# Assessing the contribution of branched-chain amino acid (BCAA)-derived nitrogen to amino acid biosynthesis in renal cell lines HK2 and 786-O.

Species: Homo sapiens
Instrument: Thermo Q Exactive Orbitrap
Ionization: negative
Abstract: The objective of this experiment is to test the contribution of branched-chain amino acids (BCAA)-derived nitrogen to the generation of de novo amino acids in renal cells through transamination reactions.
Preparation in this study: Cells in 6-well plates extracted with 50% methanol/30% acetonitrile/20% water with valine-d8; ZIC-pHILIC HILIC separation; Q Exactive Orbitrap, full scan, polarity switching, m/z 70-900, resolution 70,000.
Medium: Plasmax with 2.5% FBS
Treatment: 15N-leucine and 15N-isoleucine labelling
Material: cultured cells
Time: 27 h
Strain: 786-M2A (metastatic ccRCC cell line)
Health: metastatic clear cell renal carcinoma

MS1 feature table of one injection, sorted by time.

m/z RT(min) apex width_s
508.989 13.56 5.4e4 8
129.019 13.58 3.8e5 18
294.992 13.58 2.0e5 28
112.985 13.58 9.0e4 294
516.774 13.58 5.1e4 10
96.960 13.60 6.8e5 16
85.029 13.60 2.0e5 19
76.970 13.60 1.9e5 19
293.996 13.60 7.4e4 15
175.024 13.60 7.3e4 29
604.068 13.62 2.0e5 13
191.030 13.62 1.7e5 32
125.899 13.62 1.5e5 21
192.919 13.62 1.4e5 212
194.026 13.62 5.6e4 21
94.993 13.64 2.1e5 10
78.959 13.68 8.1e5 6
95.980 13.68 3.0e5 14
191.045 13.68 2.2e5 16
191.001 13.68 6.7e4 23
380.850 13.68 6.6e4 49
93.019 13.68 5.9e4 14
190.946 13.68 5.1e4 23
80.917 13.70 2.0e5 34
191.036 13.70 6.7e4 5
88.048 13.70 6.3e4 222
113.024 13.70 6.2e4 15
96.979 13.70 6.0e4 15
157.050 13.70 5.8e4 54
194.901 13.72 7.1e4 8
190.993 13.75 1.7e5 15
304.078 13.75 8.9e4 13
98.024 13.77 2.4e5 16
76.970 13.77 2.1e5 10
147.029 13.79 2.4e5 47
174.012 13.79 1.0e5 10
198.954 13.79 8.3e4 270
125.900 13.81 1.9e5 16
99.925 13.81 1.3e5 35
154.998 13.81 9.8e4 14
191.049 13.81 9.0e4 16
219.163 13.81 7.9e4 11
96.966 13.81 7.3e4 51
402.832 13.81 5.5e4 60
506.927 13.83 5.5e4 8
277.144 13.83 5.2e4 10
300.884 13.85 8.8e4 112
191.033 13.85 6.9e4 19
504.943 13.85 5.6e4 31
84.009 13.87 7.2e5 97
129.092 13.87 4.1e5 8
483.957 13.87 3.0e5 36
76.970 13.87 2.0e5 8
422.086 13.87 1.3e5 10
204.033 13.87 1.1e5 14
505.927 13.87 7.7e4 33
135.056 13.87 6.3e4 19
248.023 13.89 2.1e5 13
117.019 13.89 1.8e5 52
260.891 13.89 1.4e5 112
442.016 13.89 1.1e5 29
166.022 13.89 5.4e4 71
239.139 13.91 4.3e5 246
94.993 13.91 2.1e5 16
330.861 13.91 9.9e4 41
219.186 13.91 7.6e4 22
504.927 13.93 2.2e5 36
484.963 13.93 7.2e4 28
78.919 13.95 1.8e5 44
161.045 13.95 6.6e4 36
144.975 13.98 3.4e5 5
251.961 13.98 1.1e5 38
138.019 14.00 6.2e5 35
125.900 14.00 1.6e5 6
219.164 14.00 8.7e4 41
270.888 14.00 8.3e4 100
382.821 14.00 5.2e4 84
402.994 14.02 1.5e5 36
96.978 14.02 1.4e5 5
332.859 14.02 1.1e5 51
289.009 14.02 5.5e4 13
80.917 14.04 2.4e5 20
96.960 14.04 2.2e5 11
350.860 14.04 2.1e5 97
274.880 14.04 1.3e5 105
601.008 14.04 1.0e5 11
121.029 14.06 8.0e5 146
254.881 14.06 2.5e5 58
252.883 14.06 2.4e5 57
99.925 14.06 1.1e5 15
153.071 14.06 5.3e4 177
194.914 14.06 5.3e4 10
170.082 14.08 6.0e4 158
105.936 14.10 6.4e5 54
76.970 14.10 2.2e5 15
125.900 14.10 1.5e5 5
144.975 14.12 3.6e5 8
313.930 14.12 3.0e5 71
98.024 14.12 2.3e5 6
96.972 14.12 5.6e4 40
78.959 14.17 5.3e5 8
78.919 14.17 2.1e5 13
194.896 14.17 5.2e4 28
144.975 14.19 3.9e5 5
125.900 14.19 1.4e5 9
134.894 14.19 5.8e4 106
96.960 14.21 2.1e5 16
219.185 14.21 7.8e4 14
194.915 14.21 5.1e4 12
98.024 14.23 2.6e5 12
76.970 14.23 1.8e5 8
129.092 14.26 4.4e5 6
80.917 14.26 2.3e5 54
96.977 14.26 2.1e5 13
125.900 14.26 1.4e5 35
118.918 14.30 1.4e5 58
78.959 14.32 5.0e5 7
131.082 14.34 1.2e5 17
94.993 14.36 2.8e5 12
251.469 14.36 5.1e4 31
102.056 14.41 2.2e5 6
316.849 14.41 5.9e4 103
188.092 14.43 6.6e4 206
481.976 14.45 3.2e5 48
103.999 14.45 3.0e5 8
99.925 14.45 1.4e5 26
117.928 14.52 3.2e5 44
98.024 14.52 2.4e5 14
194.895 14.56 6.1e4 16
154.036 14.56 5.6e4 194
96.977 14.58 2.1e5 18
78.919 14.58 1.9e5 10
132.923 14.58 9.3e4 194
194.914 14.58 5.1e4 14
138.019 14.60 5.8e5 14
159.066 14.60 5.7e4 186
144.975 14.63 3.9e5 30
209.008 14.63 1.3e5 14
129.092 14.65 4.4e5 18
219.164 14.65 8.8e4 113
194.896 14.65 5.7e4 36
192.911 14.67 4.1e5 139
99.925 14.67 1.3e5 12
321.058 14.69 7.5e5 12
98.024 14.69 2.3e5 8
342.043 14.69 1.8e5 11
303.048 14.69 1.7e5 12
240.051 14.69 1.4e5 12
216.051 14.69 1.3e5 12
219.185 14.69 7.7e4 14
235.953 14.71 3.7e5 120
338.988 14.71 2.8e5 91
110.024 14.71 9.6e4 33
117.928 14.73 3.5e5 16
94.993 14.73 3.2e5 13
273.882 14.73 3.1e5 121
78.919 14.73 1.8e5 17
159.527 14.73 1.1e5 12
78.959 14.75 3.5e5 11
196.903 14.75 3.4e5 131
120.045 14.75 5.5e4 64
199.133 14.75 5.4e4 172
98.024 14.78 2.2e5 7
99.925 14.78 1.3e5 17
125.900 14.78 1.3e5 9
144.975 14.80 4.0e5 8
129.092 14.84 4.2e5 11
85.029 14.86 1.6e5 61
258.890 14.89 1.0e5 176
118.926 14.89 9.5e4 176
138.019 14.91 6.0e5 5
219.185 14.91 7.4e4 16
105.936 15.02 7.0e5 12
143.915 15.02 2.4e5 160
94.993 15.04 4.0e5 18
78.919 15.04 1.8e5 17
125.900 15.04 1.5e5 14
521.982 15.06 1.8e5 77
485.197 15.06 8.2e4 16
252.485 15.08 7.7e4 12
219.166 15.08 7.1e4 6
138.019 15.11 6.1e5 9
102.056 15.11 2.5e5 60
129.055 15.11 1.8e5 65
140.919 15.11 1.7e5 235
117.928 15.15 3.0e5 133
219.185 15.15 8.1e4 128
154.947 15.17 5.0e5 72
129.092 15.17 4.2e5 14
173.957 15.17 2.9e5 191
155.946 15.17 6.0e4 154
194.914 15.17 5.2e4 13
294.178 15.22 5.6e4 141
115.040 15.24 2.3e5 257
164.035 15.24 1.8e5 215
125.900 15.24 1.5e5 9
230.075 15.24 6.4e4 9
244.170 15.24 5.1e4 33
157.123 15.26 9.0e5 8
232.924 15.26 3.6e5 154
105.936 15.28 6.3e5 18
84.009 15.28 5.9e5 18
95.980 15.28 3.3e5 116
76.970 15.28 2.1e5 48
174.954 15.28 1.9e5 183
233.923 15.28 7.1e4 103
240.143 15.28 6.8e4 226
266.740 15.30 5.3e4 194
138.019 15.32 6.0e5 13
125.900 15.32 1.3e5 10
280.872 15.32 1.0e5 172
238.127 15.34 1.3e5 254
78.959 15.39 2.4e5 9
98.024 15.41 2.4e5 40
115.003 15.41 1.1e5 23
156.942 15.43 5.2e5 118
129.092 15.45 4.0e5 9
78.959 15.50 2.4e5 20
138.019 15.52 5.5e5 7
107.934 15.52 3.1e5 21
102.056 15.52 2.3e5 8
84.009 15.54 6.2e5 17
98.024 15.54 2.2e5 7
118.918 15.54 1.3e5 16
115.920 15.54 8.4e4 222
138.019 15.58 5.9e5 6
144.975 15.58 4.5e5 16
96.977 15.58 2.3e5 38
125.900 15.58 1.7e5 16
78.919 15.61 1.9e5 22
105.936 15.63 7.4e5 17
121.029 15.63 6.8e5 39
142.917 15.65 1.6e5 242
157.123 15.67 9.0e5 9
98.024 15.67 2.3e5 12
346.844 15.67 1.1e5 169
102.056 15.71 2.3e5 43
138.019 15.73 6.1e5 14
144.975 15.73 4.8e5 9
76.970 15.73 2.1e5 98
129.055 15.73 1.7e5 65
125.900 15.76 1.8e5 8
452.808 15.78 6.3e4 110
121.029 15.80 7.2e5 10
84.009 15.80 5.6e5 27
129.092 15.80 4.1e5 30
115.003 15.80 9.8e4 5
154.947 15.82 4.9e5 91
78.959 15.82 2.0e5 8
146.024 15.84 1.8e5 76
144.975 15.95 4.9e5 12
152.035 15.95 1.9e5 35
125.900 15.95 1.8e5 10
85.029 15.95 1.5e5 49
80.917 15.97 2.1e5 5
94.993 16.04 5.7e5 17
129.092 16.04 4.1e5 14
125.900 16.08 1.9e5 21
105.936 16.10 7.7e5 17
98.024 16.10 2.2e5 23
190.918 16.10 6.3e4 127
121.029 16.12 6.8e5 49
156.942 16.12 6.4e5 35
157.123 16.14 8.7e5 10
80.917 16.14 2.1e5 35
84.009 16.17 5.7e5 10
96.977 16.17 2.0e5 10
134.961 16.17 1.9e5 191
143.915 16.19 2.0e5 14
144.975 16.21 5.3e5 13
94.993 16.25 6.0e5 9
98.024 16.25 2.3e5 10
78.919 16.25 1.9e5 30
219.164 16.27 7.9e4 46
84.009 16.36 5.6e5 24
129.092 16.36 4.0e5 17
125.900 16.36 1.6e5 14
102.056 16.38 2.2e5 9
102.056 16.53 2.2e5 30
146.965 16.55 7.7e5 94
98.024 16.55 2.2e5 17
105.936 16.57 7.6e5 28
138.019 16.57 6.1e5 28
83.036 16.57 5.8e4 198
107.934 16.59 3.6e5 62
171.847 16.59 1.4e5 160
156.942 16.62 7.7e5 24
94.993 16.62 7.1e5 17
123.902 16.62 5.5e5 45
80.917 16.62 2.1e5 9
99.925 16.62 1.0e5 50
129.055 16.64 1.7e5 24
164.939 16.64 5.9e4 125
308.882 16.66 5.7e4 66
105.936 16.68 7.4e5 19
123.902 16.68 5.6e5 24
129.092 16.68 4.6e5 17
125.900 16.68 1.9e5 17
341.868 16.68 7.1e4 48
98.024 16.70 2.1e5 10
235.904 16.70 5.2e4 13
91.040 16.72 8.0e4 276
256.890 16.72 7.2e4 132
80.917 16.79 2.2e5 10
157.123 16.81 8.9e5 9
146.965 16.81 7.2e5 18
121.029 16.81 6.5e5 19
84.009 16.83 4.9e5 8
156.942 16.85 8.3e5 14
96.977 16.85 2.3e5 40
80.012 16.87 2.2e5 12
281.150 16.87 1.3e5 216
125.900 16.89 1.8e5 37
120.972 16.89 1.6e5 120
160.949 16.89 6.3e4 86
320.873 16.89 5.5e4 41
156.942 16.91 8.5e5 5
255.900 16.91 6.5e4 32
157.123 16.98 8.9e5 10
94.993 16.98 8.0e5 22
219.186 16.98 7.9e4 28
172.969 17.02 7.8e4 133
214.832 17.02 7.1e4 151
138.019 17.04 5.9e5 10
76.970 17.04 1.9e5 8
118.009 17.04 8.2e4 106
139.975 17.04 5.1e4 62
105.936 17.09 7.7e5 13
84.009 17.09 5.7e5 12
361.864 17.13 5.8e4 44
107.934 17.17 3.4e5 10
94.964 17.17 1.1e5 208
138.019 17.19 5.8e5 5
414.846 17.19 5.6e4 24
94.993 17.22 8.3e5 19
467.827 17.22 5.2e4 13
116.959 17.24 1.5e5 77
447.832 17.24 5.3e4 17
166.957 17.26 8.3e5 8
101.980 17.26 2.5e5 41
123.902 17.28 6.4e5 8
169.849 17.28 5.0e5 131
98.024 17.28 2.4e5 36
102.056 17.28 2.1e5 28
629.782 17.28 6.8e4 6
167.851 17.30 3.8e5 116
125.900 17.30 2.2e5 12
200.932 17.30 7.2e4 19
94.983 17.30 7.0e4 22
160.935 17.30 5.2e4 11
129.055 17.32 1.9e5 44
180.951 17.32 8.1e4 12
715.749 17.32 7.0e4 5
205.935 17.32 6.9e4 6
130.963 17.32 6.2e4 10
194.868 17.34 1.6e5 150
85.029 17.34 1.5e5 58
136.961 17.34 1.3e5 28
169.098 17.34 1.1e5 202
182.930 17.34 9.7e4 5
107.934 17.36 4.6e5 11
196.935 17.36 2.9e5 13
180.957 17.36 2.7e5 9
118.951 17.36 2.3e5 14
188.929 17.36 1.7e5 6
134.985 17.36 1.6e5 14
158.943 17.39 4.4e5 15
200.957 17.39 2.4e5 11
288.886 17.39 2.2e5 9
152.035 17.39 2.1e5 90
140.965 17.39 1.9e5 13
82.973 17.39 1.9e5 5
92.021 17.39 1.4e5 163
352.893 17.39 8.8e4 8
100.988 17.41 4.6e5 5
162.965 17.41 4.3e5 5
264.907 17.41 3.9e5 15
266.928 17.41 2.5e5 11
246.929 17.41 2.5e5 10
166.949 17.41 1.9e5 6
372.892 17.41 1.7e5 19
434.842 17.43 5.8e5 15
306.896 17.43 2.5e5 13
100.981 17.43 2.2e5 13
100.995 17.43 2.2e5 9
199.954 17.43 1.8e5 17
162.975 17.43 1.8e5 9
258.908 17.43 1.8e5 8
206.937 17.43 6.3e4 8
364.872 17.45 7.6e5 15
522.862 17.45 5.8e5 14
417.855 17.45 5.7e5 13
162.938 17.45 5.5e5 8
100.975 17.45 3.9e5 9
244.962 17.45 3.6e5 15
253.926 17.45 3.3e5 17
122.962 17.45 2.8e5 15
180.926 17.45 2.4e5 11
294.851 17.45 2.2e5 9
396.860 17.45 2.1e5 9
